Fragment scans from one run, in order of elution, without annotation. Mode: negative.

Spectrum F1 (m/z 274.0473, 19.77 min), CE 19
119.0068:474 120.0046:497 122.0239:724 123.9955:556 125.0533:582 146.0207:464 197.0728:660 201.0122:562 202.0419:999 217.1200:917

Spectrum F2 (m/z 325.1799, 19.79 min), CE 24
119.0472:70 169.9994:71 183.0084:599 184.0139:170 185.0047:160 238.0095:58 238.0472:886 239.0490:93 253.0190:52 325.1788:999

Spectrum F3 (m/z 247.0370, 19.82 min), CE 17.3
111.0065:999 116.9940:352 149.9962:70 175.0400:778 176.0424:175

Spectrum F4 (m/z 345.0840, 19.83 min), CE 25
119.0131:999 127.0364:115 150.9994:117 160.0529:101 186.9938:184 212.0652:146 245.0917:325 253.0306:159 260.1222:107 345.0843:397

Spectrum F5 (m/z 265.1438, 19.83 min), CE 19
111.0048:93 118.0291:141 173.0048:54 196.9990:48 200.0130:38 220.9798:45 232.0626:71 238.0470:41 239.0096:50 265.1430:999

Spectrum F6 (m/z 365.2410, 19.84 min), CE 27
110.8990:844 121.0267:859 128.0055:961 182.9864:904 187.0105:993 249.1333:999 277.9911:754 293.1707:855 323.0544:805 325.9847:854

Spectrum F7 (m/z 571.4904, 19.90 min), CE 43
125.0687:999 168.9728:758 320.0040:745 338.9850:612 378.9906:803 382.0365:696 396.9862:641 397.9753:633 402.9753:823 528.0818:722

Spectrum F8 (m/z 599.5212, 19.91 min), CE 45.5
109.9878:458 119.0076:851 160.9793:506 197.0624:497 199.1412:645 204.9859:722 241.0566:448 317.0138:999 340.9731:530 460.9100:556

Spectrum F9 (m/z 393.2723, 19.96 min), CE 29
127.0500:830 130.0769:675 165.0910:778 189.0534:642 196.0642:661 224.1276:618 251.0986:645 265.1328:702 268.0711:706 298.9581:999

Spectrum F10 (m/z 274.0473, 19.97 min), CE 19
118.9926:155 138.0600:170 151.0001:622 162.9826:215 165.0622:406 174.0596:202 194.9810:501 202.0504:999 202.9957:160 222.0629:171

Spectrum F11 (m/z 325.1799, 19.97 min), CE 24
119.0473:55 123.0421:32 183.0077:464 184.0162:110 186.0194:39 209.0441:71 238.0200:76 238.0474:545 239.0485:101 325.1790:999

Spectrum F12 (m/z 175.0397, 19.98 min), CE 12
107.9994:45 117.0355:28 119.0129:164 127.0207:65 145.0267:24 147.0074:74 149.0340:48 159.8768:48 159.8900:46 175.0403:999

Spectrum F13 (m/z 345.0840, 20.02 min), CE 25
119.0131:999 127.0739:339 175.0301:154 190.0243:187 212.0671:240 245.0843:155 253.0296:161 288.0007:151 300.0246:152 319.1875:193

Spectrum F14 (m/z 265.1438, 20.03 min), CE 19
111.0053:120 112.9840:56 143.0090:61 148.0072:105 178.9801:92 182.9599:53 195.9803:49 220.0910:47 228.0364:50 265.1443:999

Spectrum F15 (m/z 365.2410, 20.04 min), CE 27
119.0144:809 152.0077:631 209.0389:624 242.9933:529 252.0233:901 277.0552:554 280.9781:563 306.9885:616 322.9881:999 347.0025:516

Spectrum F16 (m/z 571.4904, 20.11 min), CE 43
111.0818:999 146.0185:796 165.0069:568 216.9843:552 242.9818:613 295.0115:742 348.0023:585 382.0604:776 388.9794:719 462.9733:540

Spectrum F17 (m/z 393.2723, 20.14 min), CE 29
108.8986:447 109.0404:655 123.0165:409 160.0837:586 211.9942:999 290.9766:492 325.0110:454 339.1985:429 352.9813:459 376.9935:415

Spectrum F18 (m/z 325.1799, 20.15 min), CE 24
182.9756:32 183.0080:403 184.0118:134 185.0066:35 238.0468:468 239.0347:39 261.2126:31 267.1386:31 308.9977:35 325.1790:999

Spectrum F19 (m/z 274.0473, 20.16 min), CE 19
108.8986:403 111.0429:410 113.0349:357 119.9851:364 142.9841:490 202.0502:999 203.0584:501 232.0574:413 235.0053:655 245.9933:381

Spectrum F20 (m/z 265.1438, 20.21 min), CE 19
111.0059:72 111.0201:22 123.0742:28 130.9931:22 165.0314:24 206.9846:22 232.0628:31 248.9896:41 249.0611:24 265.1433:999

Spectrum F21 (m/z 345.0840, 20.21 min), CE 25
107.8520:224 119.0133:999 178.0607:133 202.0100:99 202.0600:98 245.0924:188 254.0368:121 278.9840:116 286.1737:106 314.0798:101

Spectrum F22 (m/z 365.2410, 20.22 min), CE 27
162.9935:316 170.9683:517 191.0096:481 194.0098:310 293.1755:797 297.9780:387 306.9893:503 311.1665:999 348.9920:429 351.0821:499

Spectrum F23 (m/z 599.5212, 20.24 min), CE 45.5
119.0137:999 123.0783:520 177.1239:526 193.0076:466 204.9858:479 221.9850:560 242.2101:456 301.9941:537 326.0019:454 343.1978:458

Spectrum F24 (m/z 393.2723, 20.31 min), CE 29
107.0030:420 109.0257:523 165.0879:494 176.9984:710 235.0160:655 254.9979:831 262.0180:387 279.9741:304 290.9808:355 339.1890:999

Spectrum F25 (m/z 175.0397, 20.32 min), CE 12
101.0021:172 116.9995:32 117.0432:42 119.0146:160 121.0051:56 132.9905:59 140.9252:35 148.0249:33 159.8881:37 175.0406:999

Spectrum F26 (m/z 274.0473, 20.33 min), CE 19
119.9845:615 122.0336:479 144.9944:599 159.9957:712 171.0319:597 203.9899:834 204.0547:999 206.9809:621 228.9912:706 245.9987:770

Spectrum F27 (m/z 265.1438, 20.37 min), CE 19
103.0029:37 136.9861:51 164.0070:25 175.0397:24 198.9358:60 217.9948:11 234.0034:19 241.0074:29 265.1433:999

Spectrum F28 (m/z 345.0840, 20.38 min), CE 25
117.0133:147 119.0145:999 181.0430:156 188.0131:101 197.0023:107 245.0930:325 264.9911:114 291.0938:101 307.9890:109 345.0855:223

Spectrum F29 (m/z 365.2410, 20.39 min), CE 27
113.9801:885 119.0295:746 163.9998:865 175.0352:820 203.9900:919 253.0446:999 277.0511:879 311.1684:947 324.0772:861 333.0452:702

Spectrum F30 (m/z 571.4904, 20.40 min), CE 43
110.8954:765 125.0943:946 204.9868:731 216.9860:749 305.2389:672 326.9538:615 356.9648:651 375.2177:833 426.9778:999 428.9717:679

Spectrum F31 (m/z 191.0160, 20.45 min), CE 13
103.0004:999 135.9976:105 140.9936:107 147.0082:212 147.0259:121 148.0074:244 175.0291:143 175.0488:25 176.9196:145

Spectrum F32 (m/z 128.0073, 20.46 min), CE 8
126.8931:294 128.0092:999

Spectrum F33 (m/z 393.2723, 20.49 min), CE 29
108.8962:999 119.0130:606 137.9864:388 138.0027:418 161.9962:427 177.9887:378 228.0965:799 229.0245:424 310.9847:386 322.2048:528

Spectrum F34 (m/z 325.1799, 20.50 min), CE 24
130.9897:45 169.9861:44 170.0000:52 183.0075:442 184.0143:112 184.9968:40 197.0237:28 238.0466:295 239.0481:52 325.1789:999

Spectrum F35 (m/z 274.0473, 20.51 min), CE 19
102.0017:286 108.8986:231 108.9895:220 169.9863:496 170.9774:425 174.0575:228 190.0484:640 202.0508:999 217.0531:335 220.0593:304

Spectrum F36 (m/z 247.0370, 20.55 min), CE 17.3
111.0037:887 114.8796:253 124.9900:999 133.0136:291 134.0232:521 175.0212:499 175.0441:633 178.9866:434 196.9743:224 226.9828:267

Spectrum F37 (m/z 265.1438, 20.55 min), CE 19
103.0004:39 112.0060:50 130.9934:42 135.9935:38 178.9866:36 196.9719:35 199.1174:58 205.0058:51 208.0482:36 265.1425:999

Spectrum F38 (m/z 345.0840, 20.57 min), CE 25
118.9929:147 119.0146:999 130.9904:191 154.9924:129 195.9645:134 216.9864:124 245.0889:321 248.9684:305 253.0337:134 345.0804:153

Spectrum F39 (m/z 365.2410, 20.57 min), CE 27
108.9889:999 145.0041:586 146.9838:893 156.9890:505 170.9728:513 175.0305:516 192.9843:851 254.9811:485 282.9759:533 351.0878:508

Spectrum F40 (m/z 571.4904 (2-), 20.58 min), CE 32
113.0179:619 119.0133:999 125.0952:671 240.9850:959 332.9941:635 372.9750:594 519.2405:869 535.8843:622 564.3756:749 573.5794:659

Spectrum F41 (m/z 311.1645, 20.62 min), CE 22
119.0466:92 162.0637:25 183.0089:520 183.9896:29 184.0128:125 184.9935:35 198.0319:26 199.0328:29 222.9771:30 311.1629:999

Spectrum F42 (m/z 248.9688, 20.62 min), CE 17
175.0212:14 178.9931:38 183.0018:6 192.9829:16 202.9873:36 220.9798:22 232.9761:15 248.9686:999

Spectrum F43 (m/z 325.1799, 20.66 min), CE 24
119.0470:39 130.9851:27 183.0094:582 184.0146:157 197.0221:25 212.0394:25 238.0453:132 239.0678:22 241.0758:24 325.1792:999

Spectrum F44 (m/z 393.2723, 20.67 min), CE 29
108.8958:999 169.9828:619 191.0341:710 198.9815:767 240.9907:885 246.0037:645 261.9842:503 288.9868:643 334.9618:797 352.9824:496

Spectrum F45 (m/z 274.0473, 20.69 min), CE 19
119.0138:586 127.9976:512 184.9989:509 186.0138:725 191.0000:662 202.0507:925 222.0270:676 231.0192:607 253.9924:637 255.9776:999

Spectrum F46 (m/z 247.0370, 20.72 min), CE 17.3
119.0100:710 126.8460:439 136.9983:392 175.0396:999 184.9895:796 201.9858:611 234.9996:667 243.2983:178

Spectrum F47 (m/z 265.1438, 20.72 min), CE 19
108.9889:82 118.9918:52 142.9880:56 154.9810:33 159.0209:32 170.9844:37 194.0534:26 198.9689:33 216.9865:55 265.1441:999

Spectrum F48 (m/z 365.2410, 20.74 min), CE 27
108.9878:820 136.9778:430 154.9895:461 169.0048:388 186.9796:369 192.9881:999 202.9864:609 235.9805:371 278.9842:383 311.1587:406

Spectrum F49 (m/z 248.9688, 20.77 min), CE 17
108.9750:6 180.0269:7 182.9840:8 248.9681:999

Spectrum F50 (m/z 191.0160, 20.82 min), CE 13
103.0012:999 104.9934:70 121.9952:168 123.9959:166 141.9897:93 147.9986:69 159.8898:210 164.0510:89 165.0470:90 175.0356:116

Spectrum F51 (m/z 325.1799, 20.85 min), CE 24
119.0484:48 131.0085:24 183.0095:583 184.0117:75 185.0030:53 238.0480:107 239.0508:24 254.0424:34 306.9638:32 325.1796:999

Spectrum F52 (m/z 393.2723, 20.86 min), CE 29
108.0034:974 108.8986:907 108.9968:726 130.9892:737 138.9689:947 164.9943:878 264.0064:999 290.9817:816 313.9717:723 357.0829:676

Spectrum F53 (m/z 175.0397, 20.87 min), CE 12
101.0040:75 102.9833:89 103.0069:77 116.9969:88 118.0291:42 119.0133:89 120.0350:63 134.9709:103 145.0287:65 175.0401:999

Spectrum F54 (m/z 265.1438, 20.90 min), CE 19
108.0030:39 113.0211:51 118.0245:37 132.9973:27 133.0386:34 154.9924:35 205.0232:32 220.9746:43 248.9688:28 265.1431:999

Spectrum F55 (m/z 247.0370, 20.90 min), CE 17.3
107.9089:247 110.8992:999 119.0138:369 148.0372:323 158.0025:899 164.9934:526 166.9897:224 175.0404:322 181.0140:235 208.9963:256

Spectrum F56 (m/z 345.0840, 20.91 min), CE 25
101.0556:294 119.0145:999 130.0084:220 152.9999:242 180.9861:310 245.0927:336 248.9681:713 281.9947:304 291.0997:250 345.0849:429

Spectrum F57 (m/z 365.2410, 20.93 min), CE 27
135.0500:886 149.0896:713 170.9864:670 180.9672:891 293.1725:726 294.1772:727 311.1620:778 325.9878:882 331.2488:660 347.0092:999

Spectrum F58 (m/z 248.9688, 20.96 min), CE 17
120.8671:19 154.9881:9 185.9958:6 189.9763:8 211.9830:5 217.9774:12 230.9872:14 248.9690:999

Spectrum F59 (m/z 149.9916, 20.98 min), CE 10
108.0179:887 115.0476:999 118.8992:564 120.8939:524 134.0031:315 149.9920:405

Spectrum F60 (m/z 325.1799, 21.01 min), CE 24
136.9814:31 171.9981:29 180.9912:34 183.0084:458 184.0133:110 185.0031:44 232.9712:30 238.0475:118 275.0611:33 325.1780:999

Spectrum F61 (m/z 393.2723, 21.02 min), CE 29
108.8972:816 110.8954:331 159.0054:565 218.0147:353 249.9877:713 278.9723:320 285.9776:309 297.9753:361 339.1685:301 339.1933:999

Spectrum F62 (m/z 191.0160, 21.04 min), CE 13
100.0153:93 103.0001:999 132.9933:240 147.0048:87 147.0248:165 175.0673:118

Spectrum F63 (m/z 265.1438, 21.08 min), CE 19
108.9784:37 113.0186:50 118.9910:35 135.0288:26 182.9822:41 203.0114:29 224.9687:38 246.9828:55 247.9850:40 265.1434:999

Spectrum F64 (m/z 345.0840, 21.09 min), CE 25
119.0140:837 123.8988:146 139.9896:152 166.9857:178 205.0211:126 245.0892:298 248.0515:125 248.9682:999 256.9755:123 263.0979:159

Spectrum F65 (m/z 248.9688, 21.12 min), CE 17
106.0187:15 248.9688:999

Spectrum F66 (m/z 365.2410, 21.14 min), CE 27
109.0104:610 110.9905:661 118.9885:608 153.9886:651 245.9975:584 258.9789:643 277.0548:652 293.1758:999 311.1599:681 325.9906:578

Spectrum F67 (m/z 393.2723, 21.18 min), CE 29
108.8977:999 110.8955:334 181.0093:312 200.9923:315 230.9937:697 268.9793:533 302.9813:433 328.9714:389 337.1579:380 339.1868:469

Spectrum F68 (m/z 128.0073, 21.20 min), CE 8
112.5551:115 128.0090:999

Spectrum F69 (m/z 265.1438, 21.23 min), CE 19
109.0442:47 116.9940:7 149.9877:14 217.0036:32 248.9951:27 265.1436:999

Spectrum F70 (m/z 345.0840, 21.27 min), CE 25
119.0143:462 120.0112:68 149.9962:69 163.0138:74 173.9916:60 248.9684:999 257.9271:65 261.9901:65 291.0955:63 328.9841:67

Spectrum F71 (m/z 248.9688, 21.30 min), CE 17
248.9696:999 249.0508:9

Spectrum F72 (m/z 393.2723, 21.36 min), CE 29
107.9164:238 108.8989:999 140.1050:211 205.0161:369 208.9799:205 237.0026:182 264.0510:182 281.0250:220 290.9808:194 339.1917:846

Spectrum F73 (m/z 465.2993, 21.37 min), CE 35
110.8959:112 134.9812:76 166.8556:88 174.9984:101 324.1460:77 337.1782:77 340.9743:67 366.9873:76 435.2834:72 465.2989:999

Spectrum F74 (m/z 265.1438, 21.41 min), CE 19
122.9743:47 137.9946:43 195.0198:14 216.9814:9 221.0830:28 265.1447:999

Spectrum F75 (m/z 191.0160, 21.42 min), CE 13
103.0007:999 120.0189:253 123.0024:176 133.0060:275 135.0045:156 140.9925:291 143.9901:143 157.8944:155 175.0386:849 177.0921:269

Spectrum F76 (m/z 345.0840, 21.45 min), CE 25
107.0356:96 119.0128:364 160.9926:95 171.0190:83 218.9933:95 234.9734:90 248.9680:999 253.0348:104 254.9936:89 304.9993:112

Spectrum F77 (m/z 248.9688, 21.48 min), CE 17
120.0112:6 164.0067:16 191.9733:11 192.0023:12 217.9826:19 224.0077:8 233.0069:13 235.9724:8 235.9968:8 248.9681:999

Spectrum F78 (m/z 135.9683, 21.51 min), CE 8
100.9185:247 105.9610:122 107.0282:38 108.0182:130 111.0097:67 135.9674:999

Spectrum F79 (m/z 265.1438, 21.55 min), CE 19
116.9908:22 118.9912:38 146.9879:7 156.9750:6 179.0091:13 193.0459:7 265.1436:999

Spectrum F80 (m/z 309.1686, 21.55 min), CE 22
109.0376:27 169.9919:38 170.0058:23 183.0087:999 184.0149:233 197.0249:25 225.0534:23 226.0598:25 244.9786:22 309.1690:800

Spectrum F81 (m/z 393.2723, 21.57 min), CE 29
108.8999:193 108.9881:223 110.8966:471 122.9721:192 217.0071:179 265.1394:309 302.9819:218 321.2071:228 339.1719:190 339.1986:999

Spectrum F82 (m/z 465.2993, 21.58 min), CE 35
103.8568:113 110.8980:185 165.0247:100 251.1785:70 302.9812:70 309.1732:120 321.2009:71 331.9908:94 385.9781:78 465.2990:999

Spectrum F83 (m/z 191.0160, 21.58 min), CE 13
103.0003:999 114.0229:246 128.9923:211 131.0276:185 132.9866:314 142.9847:248 144.0146:233 164.0105:203 175.0409:568 177.0169:181

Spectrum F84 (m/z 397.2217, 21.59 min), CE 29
108.9847:71 110.8970:68 122.9732:122 183.0084:214 245.0017:54 325.1793:999 326.1741:82 339.1954:451 340.2017:115 397.2202:946

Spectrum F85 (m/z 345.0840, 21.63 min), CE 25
115.1334:113 119.0136:450 130.9813:112 146.9839:152 175.0311:101 176.9848:112 211.9993:105 248.9684:999 264.9809:131 291.0940:112

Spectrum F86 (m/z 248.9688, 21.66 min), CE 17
116.9968:6 191.9969:8 232.9713:29 233.0097:11 235.9671:9 248.9686:999

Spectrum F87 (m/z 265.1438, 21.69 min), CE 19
178.9726:13 218.9842:26 265.1439:999

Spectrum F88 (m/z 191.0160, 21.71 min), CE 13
103.0023:999 113.0210:221 117.0064:146 119.0138:116 120.0035:254 130.9913:282 152.9922:330 172.9816:170 175.0433:191 176.8698:112

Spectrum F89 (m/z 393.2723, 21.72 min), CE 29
108.8976:509 112.8953:142 112.9840:146 119.0139:148 152.9925:187 183.0063:243 321.2056:178 327.0110:194 337.2010:161 339.1951:999

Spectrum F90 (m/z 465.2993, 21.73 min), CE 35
118.9912:62 125.0923:102 168.9985:69 207.1200:71 242.9825:57 266.9795:74 272.9917:55 302.9816:79 337.1807:67 465.2991:999

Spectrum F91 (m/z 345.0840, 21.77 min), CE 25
119.0149:594 120.0152:190 145.0072:172 149.9878:104 245.0876:108 248.9677:999 309.0173:104 327.9798:145 328.9777:111 345.0843:153

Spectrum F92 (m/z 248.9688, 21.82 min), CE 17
109.9988:7 132.9924:7 159.0022:11 248.9694:999

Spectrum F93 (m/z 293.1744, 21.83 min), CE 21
136.9890:42 142.9929:84 176.9981:34 180.9938:62 183.0088:284 184.0107:38 209.9909:53 211.0375:46 235.9885:42 293.1758:999

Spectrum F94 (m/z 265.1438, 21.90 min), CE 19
126.8996:9 166.0597:37 166.0767:9 191.0240:14 228.0026:45 265.1442:999

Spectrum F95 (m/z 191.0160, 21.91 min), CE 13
103.0005:999 104.9954:82 132.9912:336 150.0519:112 176.8827:59

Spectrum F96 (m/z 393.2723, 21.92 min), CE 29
108.8995:999 126.9048:354 138.0271:411 167.0014:298 192.9878:304 229.9840:290 284.9833:258 311.1693:267 332.9956:298 339.1934:984

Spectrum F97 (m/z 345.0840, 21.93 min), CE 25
111.0164:91 112.9830:79 115.0504:136 119.0131:394 168.9890:81 245.0941:210 248.9694:999 271.0392:113 306.9824:131 308.9893:120

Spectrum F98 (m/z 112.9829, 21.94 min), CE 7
112.9814:999

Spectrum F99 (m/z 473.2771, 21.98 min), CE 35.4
112.8954:21 205.1566:169 267.1106:42 304.9792:18 325.1818:18 326.9738:34 365.9814:18 457.2475:40 458.2545:32 473.2767:999

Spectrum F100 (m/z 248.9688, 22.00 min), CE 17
113.0202:11 143.1048:12 228.9863:14 248.9690:999

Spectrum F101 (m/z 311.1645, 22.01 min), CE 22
119.0446:46 183.0086:381 184.0159:188 185.0042:38 185.0181:29 197.0242:33 198.0296:28 226.0625:22 234.8466:20 311.1636:999

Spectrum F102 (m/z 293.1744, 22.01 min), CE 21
103.0282:94 112.9824:86 119.0135:110 132.9810:100 183.0085:696 184.0151:188 219.0619:89 221.1520:107 236.1021:180 293.1758:999

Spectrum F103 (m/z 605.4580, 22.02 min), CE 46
333.2070:87 334.2068:102 350.2329:589 351.2349:999 352.1977:74 352.2311:262 353.2335:69 392.2401:152 393.2487:212 605.4592:463

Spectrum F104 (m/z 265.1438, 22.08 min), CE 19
101.0201:61 111.0003:98 131.0014:29 135.0009:61 178.9866:63 182.9991:36 198.0031:47 208.9934:20 216.9928:81 265.1437:999

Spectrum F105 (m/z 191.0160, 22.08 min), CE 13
103.0000:973 106.0255:474 122.0384:583 130.9860:605 141.9962:628 147.0091:999 148.0283:571 149.9929:699 173.0143:801 175.0399:453

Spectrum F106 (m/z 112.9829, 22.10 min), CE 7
112.8915:999

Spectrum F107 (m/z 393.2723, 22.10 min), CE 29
108.8991:750 116.9897:298 126.9002:322 183.0099:559 204.9859:342 296.9747:431 311.1648:426 321.2027:303 339.1956:999 375.0122:288

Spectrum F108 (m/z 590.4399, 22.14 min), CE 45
319.1904:62 333.2127:84 336.2165:511 350.1728:119 350.2326:999 351.2347:235 378.2281:71 392.2406:282 393.2437:122 590.4397:639

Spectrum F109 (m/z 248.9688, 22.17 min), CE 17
146.9837:13 248.9689:999

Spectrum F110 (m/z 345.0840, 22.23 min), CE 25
119.0140:999 143.0801:152 149.0169:148 220.0108:116 245.0920:339 246.0937:138 248.9686:759 259.0223:115 324.9676:141 326.9775:149

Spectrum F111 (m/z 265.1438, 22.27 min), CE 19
111.0054:32 127.0539:29 172.0124:36 192.9781:35 205.0441:39 216.9879:37 219.0275:37 239.0472:33 248.0128:28 265.1446:999

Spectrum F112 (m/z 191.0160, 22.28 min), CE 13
102.9998:999 116.9903:160 123.0435:126 133.0094:125 137.0076:318 149.0303:317 149.9895:818 150.0174:174 160.8868:93 175.0346:463

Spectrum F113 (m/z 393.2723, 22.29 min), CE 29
108.8984:999 183.0035:375 240.0227:344 258.9831:496 265.1441:434 314.9821:333 323.1879:382 338.2053:321 339.1940:930 348.9771:356

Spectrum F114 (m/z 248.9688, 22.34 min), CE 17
143.1053:14 145.0066:7 158.9800:18 204.9808:21 248.9684:999

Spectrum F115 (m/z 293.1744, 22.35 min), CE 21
102.9940:116 128.0040:81 153.0392:82 183.0095:741 184.0153:110 221.1507:135 248.9897:60 253.9980:70 276.9858:53 293.1760:999

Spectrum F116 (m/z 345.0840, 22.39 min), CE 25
119.0139:765 120.9973:161 123.9910:219 244.0343:161 245.0955:172 248.9678:999 256.9810:160 272.9768:160 278.9960:176 304.9966:270

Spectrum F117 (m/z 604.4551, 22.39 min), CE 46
127.1096:58 262.0345:51 290.9695:70 333.2045:132 336.2167:52 350.2307:999 351.2351:313 392.2450:211 393.2432:137 604.4568:545

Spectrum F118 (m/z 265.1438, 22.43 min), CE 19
133.0456:117 135.0289:79 155.9867:58 178.0096:52 178.9752:77 178.9913:103 202.9891:53 216.9819:84 247.0265:56 265.1425:999

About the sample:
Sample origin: Homo sapiens
MS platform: Agilent 6550 QTOF
Preparation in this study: Chloroform-methanol (2:1) extraction split into aqueous and organic fractions, reconstituted in methanol-water with reserpine internal standard; HILIC and RPLC on Agilent 6550 Q-TOF, positive and negative ionization.
Run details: clinical group: unexplained infertility; material: follicular fluid; method: HILIC negative mode; fertility status: UI; sample source: Follicular fluid
Dataset: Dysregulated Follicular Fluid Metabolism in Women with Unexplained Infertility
